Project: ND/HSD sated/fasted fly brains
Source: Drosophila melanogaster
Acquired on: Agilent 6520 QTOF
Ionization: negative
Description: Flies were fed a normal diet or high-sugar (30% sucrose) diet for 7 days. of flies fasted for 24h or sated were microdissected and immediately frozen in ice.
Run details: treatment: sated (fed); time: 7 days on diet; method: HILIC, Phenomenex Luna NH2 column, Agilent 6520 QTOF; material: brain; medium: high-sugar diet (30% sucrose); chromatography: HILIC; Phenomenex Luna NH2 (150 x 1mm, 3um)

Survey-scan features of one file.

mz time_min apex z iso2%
156.946 26.88 5.8e3 1 -
214.914 26.93 2.6e3 - -
196.908 26.93 2.2e3 - -
173.958 26.98 9.2e3 - -
274.881 26.98 4.4e3 - -
312.904 26.98 4.0e3 - -
259.921 27.00 2.8e3 - -
656.793 27.05 2.7e3 1 -
441.872 27.05 2.1e3 - -
225.011 27.08 9.6e3 2 -
172.958 27.10 8.6e4 - -
578.816 27.10 5.7e3 - -
517.851 27.10 3.1e3 - -
318.888 27.10 3.1e3 - -
415.874 27.10 2.4e3 - -
396.865 27.11 2.8e4 - -
518.849 27.11 6.2e3 - -
380.905 27.11 2.3e3 - -
136.937 27.13 1.6e4 - -
338.897 27.13 7.8e3 - -
456.832 27.13 7.6e3 - -
352.858 27.13 5.9e3 - -
274.881 27.13 4.9e3 1 -
439.875 27.13 2.8e3 - -
638.783 27.13 2.3e3 - -
395.868 27.16 7.4e3 - -
370.868 27.16 6.3e3 - -
440.872 27.16 6.0e3 - -
294.889 27.16 4.5e3 - -
314.026 27.18 8.5e3 2 -
414.874 27.18 7.1e3 - -
232.925 27.20 2.9e4 - -
257.925 27.20 3.0e3 - -
430.835 27.20 3.0e3 - -
292.891 27.21 2.4e4 1 -
397.865 27.21 8.6e3 - -
412.825 27.21 5.4e3 - -
500.839 27.21 3.9e3 - -
214.914 27.21 2.8e3 - -
519.849 27.21 2.8e3 - -
579.816 27.21 2.7e3 - -
335.902 27.23 1.0e4 - -
310.902 27.23 9.9e3 1 -
398.863 27.23 6.7e3 - -
233.924 27.23 5.2e3 - -
235.182 27.23 2.3e3 - -
474.842 27.28 2.2e4 - -
258.921 27.28 1.2e4 - -
154.947 27.30 6.2e4 - -
336.898 27.30 4.3e4 1 -
155.947 27.30 7.4e3 - -
476.840 27.30 6.4e3 - -
196.905 27.30 2.3e3 - -
210.924 27.31 5.1e3 - -
533.812 27.31 2.1e3 - -
255.233 27.33 3.5e3 1 -
923.734 27.33 2.2e3 - -
924.069 27.38 3.0e3 3 -
270.882 27.40 3.3e3 - -
695.465 27.40 2.9e3 1 -
248.973 27.41 1.8e4 - -
851.418 27.41 2.1e3 1 -
697.481 27.45 3.9e3 1 -
265.150 27.45 3.1e3 - -
853.435 27.48 3.3e3 1 -
413.874 27.55 2.1e3 - -
473.845 27.60 5.4e3 - -
535.808 27.61 4.1e3 - -
552.818 27.61 3.1e3 - -
457.832 27.61 2.9e3 - -
458.830 27.63 2.4e3 - -
288.910 27.66 3.8e3 - -
577.818 27.66 2.2e3 - -
534.809 27.70 8.4e3 - -
475.842 27.70 8.0e3 - -
286.912 27.78 7.3e3 1 -
210.925 27.78 5.1e3 - -
594.776 27.80 2.4e3 - -
208.935 27.81 8.0e3 - -
455.835 27.81 2.1e3 - -
1040.039 27.91 1.1e4 1 -
705.992 27.91 3.3e3 - -
318.888 27.95 2.2e3 - -
536.807 27.96 3.1e3 - -
270.881 28.20 2.2e3 - -
435.084 28.90 2.2e3 - -
352.858 28.96 3.2e3 - -
270.882 29.25 2.2e3 - -
176.045 29.51 2.1e3 - -
248.973 30.00 4.4e3 - -
210.924 30.30 3.3e3 - -
210.922 30.31 3.2e3 - -
270.881 30.51 2.2e3 - -
208.070 30.63 2.4e3 - -
1040.039 30.96 2.2e4 1 5
1002.924 30.96 2.8e3 - -
156.946 31.15 2.4e3 - -
248.973 31.16 4.2e3 - -
1040.039 32.63 6.3e4 1 4
805.985 32.63 4.3e4 1 2
